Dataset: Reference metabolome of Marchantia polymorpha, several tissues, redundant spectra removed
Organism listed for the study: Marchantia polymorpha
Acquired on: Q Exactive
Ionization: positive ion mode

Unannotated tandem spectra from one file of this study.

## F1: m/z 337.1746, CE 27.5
# Ion m/z,intensity
337.174,999
81.070,189
95.086,170
69.070,143
57.071,139
119.086,138
55.055,133
307.789,132
67.055,131
327.276,127
275.275,120
144.901,117
140.986,110
293.176,109

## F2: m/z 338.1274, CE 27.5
# Ion m/z,intensity
56.965,999
319.133,823
140.002,787
297.991,735
181.029,466
116.986,455
301.122,399
278.104,391
158.012,388
98.976,306
269.756,252
107.050,239

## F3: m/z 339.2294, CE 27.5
# Ion m/z,intensity
339.230,999
140.001,31
116.985,29
81.071,28
67.055,24
57.070,19
51.897,18

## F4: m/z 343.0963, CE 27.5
# Ion m/z,intensity
56.966,999
343.096,465
320.080,277
302.069,232
276.091,211
220.028,157
243.044,133
172.064,132
197.012,124
294.100,118
301.141,107
149.048,106
297.063,96
97.992,89

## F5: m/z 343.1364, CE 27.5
# Ion m/z,intensity
343.136,999
70.066,116
84.081,108
86.097,104
129.102,68
72.081,64
56.965,45
282.112,44

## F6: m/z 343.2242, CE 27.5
# Ion m/z,intensity
343.224,999
105.034,84
95.086,80
272.005,58
326.336,53
239.981,50
239.869,47
107.086,44
78.955,38

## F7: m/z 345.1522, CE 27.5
# Ion m/z,intensity
345.152,999
70.066,195
86.097,116
185.019,113
72.081,112
238.885,91
71.907,74
71.104,67

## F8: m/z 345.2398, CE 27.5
# Ion m/z,intensity
345.240,999
104.993,99
262.981,70
327.229,59
95.086,29
107.930,29
248.906,28
267.950,28

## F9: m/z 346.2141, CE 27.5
# Ion m/z,intensity
91.055,999
57.071,852
217.064,471
155.026,409
149.060,364
262.860,320
93.070,251
107.994,246
313.888,246
142.117,231
135.025,229
134.012,216
96.011,212
180.141,207

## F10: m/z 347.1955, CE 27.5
# Ion m/z,intensity
347.195,999
245.819,37
134.652,35
115.326,31
134.205,30
158.495,30
169.462,30
179.111,29

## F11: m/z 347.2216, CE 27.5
# Ion m/z,intensity
347.219,999
93.070,938
91.055,675
67.055,532
79.054,467
72.997,461
95.120,452
54.076,399

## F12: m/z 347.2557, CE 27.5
# Ion m/z,intensity
347.255,999
273.017,63
78.941,56
182.871,56
113.890,55
50.079,48
115.991,48

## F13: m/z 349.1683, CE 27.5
# Ion m/z,intensity
91.055,999
119.086,861
56.965,804
81.071,506
83.045,459
82.070,430
71.049,406
52.980,375
62.915,341

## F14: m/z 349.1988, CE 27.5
# Ion m/z,intensity
349.199,999
110.113,215
311.774,208
294.182,202
158.014,198
108.143,187
162.005,184
91.055,183
176.209,167
62.988,164
51.032,155

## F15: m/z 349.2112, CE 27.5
# Ion m/z,intensity
349.210,999
179.143,143
269.054,95
141.964,88
320.804,84
86.958,78

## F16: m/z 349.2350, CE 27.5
# Ion m/z,intensity
349.236,999
147.081,141
320.194,108
123.080,94
95.086,92
104.927,88
129.157,85
67.055,79
119.087,73
56.966,72

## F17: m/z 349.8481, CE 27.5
# Ion m/z,intensity
248.896,999
94.930,877
206.886,187
150.920,30
318.736,23

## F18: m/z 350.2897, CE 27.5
# Ion m/z,intensity
350.290,999
258.242,466
132.102,433
58.066,109
72.081,69

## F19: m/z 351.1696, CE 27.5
# Ion m/z,intensity
351.169,999
82.108,32
159.021,32
222.182,31

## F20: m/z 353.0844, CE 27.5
# Ion m/z,intensity
353.083,999
281.734,136
255.811,135
185.045,124
179.962,108
50.936,87

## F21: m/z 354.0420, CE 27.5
# Ion m/z,intensity
310.053,999
331.024,811
336.033,773
269.025,678
354.040,609
333.068,583
292.042,551
81.070,472
107.085,465
253.018,442
287.036,434
273.863,420
221.192,383
55.935,378

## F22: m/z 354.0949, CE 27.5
# Ion m/z,intensity
354.095,999
227.252,61
85.029,55
74.067,50
232.779,47
304.962,46
130.852,45
120.081,43
56.965,41

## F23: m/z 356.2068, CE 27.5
# Ion m/z,intensity
356.206,999
333.189,244
315.185,62
314.195,46
56.966,36
129.087,33
93.070,32

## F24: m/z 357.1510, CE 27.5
# Ion m/z,intensity
357.151,999
154.991,241
95.086,192
113.964,171
165.972,171
72.938,159
227.051,158
91.055,153
188.015,149
99.103,126
59.029,122

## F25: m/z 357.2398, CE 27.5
# Ion m/z,intensity
357.239,999
81.070,142
69.070,132
97.102,108
57.070,107
338.343,95
332.322,81
55.055,64
62.082,60

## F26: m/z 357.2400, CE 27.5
# Ion m/z,intensity
357.240,999
69.071,49
100.112,40
57.071,34
197.896,29
67.055,26

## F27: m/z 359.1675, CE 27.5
# Ion m/z,intensity
359.167,999
85.029,135
335.317,131
72.082,116
138.179,100
109.065,96
86.098,93
128.917,92
219.196,91
70.066,83
119.053,80
116.965,79

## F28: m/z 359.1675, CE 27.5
# Ion m/z,intensity
359.167,999
85.029,135
335.317,131
72.082,116
138.179,100
109.065,96
86.098,93
128.917,92
219.196,91
70.066,83
119.053,80
116.965,79

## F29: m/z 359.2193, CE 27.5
# Ion m/z,intensity
359.219,999
84.082,455
299.126,333
265.327,311
204.801,271
85.085,248
109.924,220

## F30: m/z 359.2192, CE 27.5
# Ion m/z,intensity
359.219,999
229.034,94
258.880,75
95.050,71
274.194,64
203.790,59
76.064,56
